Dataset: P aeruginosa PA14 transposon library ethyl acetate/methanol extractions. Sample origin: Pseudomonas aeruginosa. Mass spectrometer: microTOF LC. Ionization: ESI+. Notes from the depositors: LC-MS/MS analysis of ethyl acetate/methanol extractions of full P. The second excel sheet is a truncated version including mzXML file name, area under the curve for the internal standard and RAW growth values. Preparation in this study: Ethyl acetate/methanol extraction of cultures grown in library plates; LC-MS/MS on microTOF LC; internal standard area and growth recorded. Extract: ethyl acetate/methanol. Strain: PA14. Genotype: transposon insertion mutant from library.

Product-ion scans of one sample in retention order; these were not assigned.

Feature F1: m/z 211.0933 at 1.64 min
84.9579, 148
118.0666, 144
120.0697, 112
138.0305, 128
139.1335, 148
141.0573, 80
154.0699, 184
165.0996, 80
166.0675, 96
168.0672, 999
169.0793, 176
182.0839, 116
183.0954, 324
184.0978, 104
193.0648, 84
196.0663, 560
197.0657, 164

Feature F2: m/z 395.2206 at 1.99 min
110.0716, 527
111.0677, 110
155.0909, 594
181.0961, 104
185.0513, 107
187.0805, 100
197.1217, 152
199.1102, 158
207.1192, 149
208.1060, 225
217.1215, 493
219.1219, 104
221.1084, 417
235.1157, 125
236.1115, 125
237.1312, 113
244.1647, 189
248.1026, 140
249.1011, 183
266.1250, 999
267.1219, 122
302.1736, 107
314.1717, 161
328.1367, 143
334.1649, 113
339.2046, 119
345.1720, 165
363.1711, 177

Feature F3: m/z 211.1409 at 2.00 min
109.0683, 140
143.0706, 94
152.0590, 66
155.0843, 87
168.0666, 999
168.1356, 84
169.0709, 349
176.9853, 119
179.0689, 98
181.0704, 94
182.0925, 91
183.0891, 698
184.0935, 220
193.0737, 115
196.0621, 744
197.0704, 251
200.0618, 70

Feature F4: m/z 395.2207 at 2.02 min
70.0675, 290
93.0493, 172
101.0727, 155
102.0555, 113
110.0698, 736
126.0510, 105
155.0923, 827
160.1010, 97
168.0941, 108
178.1317, 105
199.1080, 130
217.1175, 924
221.1000, 191
225.1350, 105
244.1213, 130
248.1140, 136
249.1008, 653
266.1259, 999
267.1319, 399
272.1418, 108
276.1808, 105
277.1051, 105
321.1959, 100
334.1869, 100
345.1672, 116
346.1553, 155
363.1705, 102
364.1921, 122

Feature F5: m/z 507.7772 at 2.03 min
70.0672, 247
84.0438, 211
101.0727, 150
110.0722, 165
167.1139, 199
191.0814, 171
195.1178, 446
199.1210, 150
213.1327, 140
217.1182, 999
218.1212, 339
244.1280, 156
246.1273, 247
248.1333, 150
249.0966, 241
266.1251, 348
296.1574, 147
300.1591, 186
314.1738, 856
327.1582, 202
328.1749, 287
345.1649, 318
346.1575, 351
363.1776, 397
364.1792, 250
473.2148, 150
474.2072, 571
476.2553, 192

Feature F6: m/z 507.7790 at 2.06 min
70.0667, 80
110.0733, 193
155.0930, 154
181.0996, 114
183.1490, 120
191.0815, 183
208.1064, 137
217.1195, 999
218.1205, 113
235.1218, 88
237.1176, 114
246.1244, 105
249.1048, 91
266.1236, 404
314.1712, 579
318.1593, 80
328.1723, 139
328.6858, 170
337.1906, 94
345.1688, 170
346.1543, 161
363.1804, 497
446.2112, 106
473.2204, 145
474.2088, 276
475.2131, 87
476.2607, 86
491.2330, 126

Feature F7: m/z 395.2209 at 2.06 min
70.0657, 206
110.0753, 672
111.0774, 118
120.0858, 301
130.0866, 162
155.0921, 812
163.0910, 110
166.0901, 118
183.0830, 184
185.0735, 125
217.1214, 569
218.0758, 136
221.1038, 224
235.1232, 132
244.1713, 158
245.1128, 264
246.1074, 121
248.1119, 239
249.0986, 426
250.0968, 118
266.1263, 999
285.0882, 114
297.1648, 173
314.1751, 136
315.6570, 118
322.1794, 195
330.1917, 118
345.1638, 165

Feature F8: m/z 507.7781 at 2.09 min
110.0722, 127
159.0890, 79
191.0851, 75
208.1068, 109
213.1249, 145
217.1195, 999
218.1270, 104
223.1242, 109
235.1196, 145
237.1164, 159
246.1213, 129
248.1170, 71
266.1252, 423
295.1524, 83
296.1649, 82
300.1452, 124
314.1711, 462
315.1736, 113
328.1776, 119
345.1676, 202
346.1505, 278
363.1740, 318
364.1827, 74
446.2130, 81
448.2579, 107
473.2221, 145
474.2119, 244
491.2347, 174

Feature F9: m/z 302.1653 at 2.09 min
70.0661, 487
72.0806, 142
84.0458, 236
86.1002, 196
98.0646, 229
114.0566, 134
130.0530, 218
136.0763, 897
137.0831, 261
147.0765, 505
153.1394, 124
155.0843, 127
156.0844, 124
169.1340, 999
170.1377, 149
195.0749, 124
195.1429, 138
197.1267, 705
210.0836, 138
212.0746, 120
216.0920, 153
227.1003, 356
233.1282, 687
236.1400, 236
244.1270, 516
246.1275, 153
263.1315, 145
268.7446, 131

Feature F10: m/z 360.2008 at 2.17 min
69.0716, 60
70.0654, 85
86.0955, 234
104.0549, 83
116.0667, 143
129.0674, 93
155.0763, 197
156.0806, 135
165.1406, 77
181.1011, 124
183.1370, 218
194.0846, 60
196.1056, 60
197.1276, 70
199.1041, 70
212.1488, 70
217.1280, 58
229.1535, 999
230.1605, 108
243.1366, 77
245.0786, 58
247.1123, 62
254.1264, 70
263.1375, 112
269.1417, 66
282.1469, 79
312.1898, 60
325.1265, 60

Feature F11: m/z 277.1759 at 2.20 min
70.0677, 380
84.0449, 366
85.0518, 74
86.0972, 275
98.0629, 364
100.0756, 66
120.0795, 79
121.0845, 66
130.0518, 213
131.0550, 72
137.0702, 70
142.1114, 68
144.0633, 64
147.0749, 281
158.0671, 89
167.1471, 118
169.1342, 447
183.1488, 999
184.1499, 143
194.1337, 97
197.1244, 103
211.1429, 769
212.1541, 89
213.0968, 83
226.1212, 79
227.1071, 165
244.1273, 410
264.2077, 66

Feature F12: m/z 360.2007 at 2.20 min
71.0668, 43
85.0460, 58
87.1038, 58
98.0645, 45
104.0534, 115
105.0538, 53
116.0735, 54
151.0937, 46
158.1072, 56
164.1100, 56
180.1109, 90
185.1291, 64
201.1181, 183
213.1289, 61
217.1304, 98
229.1539, 999
230.1555, 157
232.1515, 45
243.1203, 80
247.1319, 82
249.1163, 85
277.1689, 45
306.1487, 45
309.1786, 51
312.2039, 46
316.2036, 50
335.6578, 53
349.1266, 46
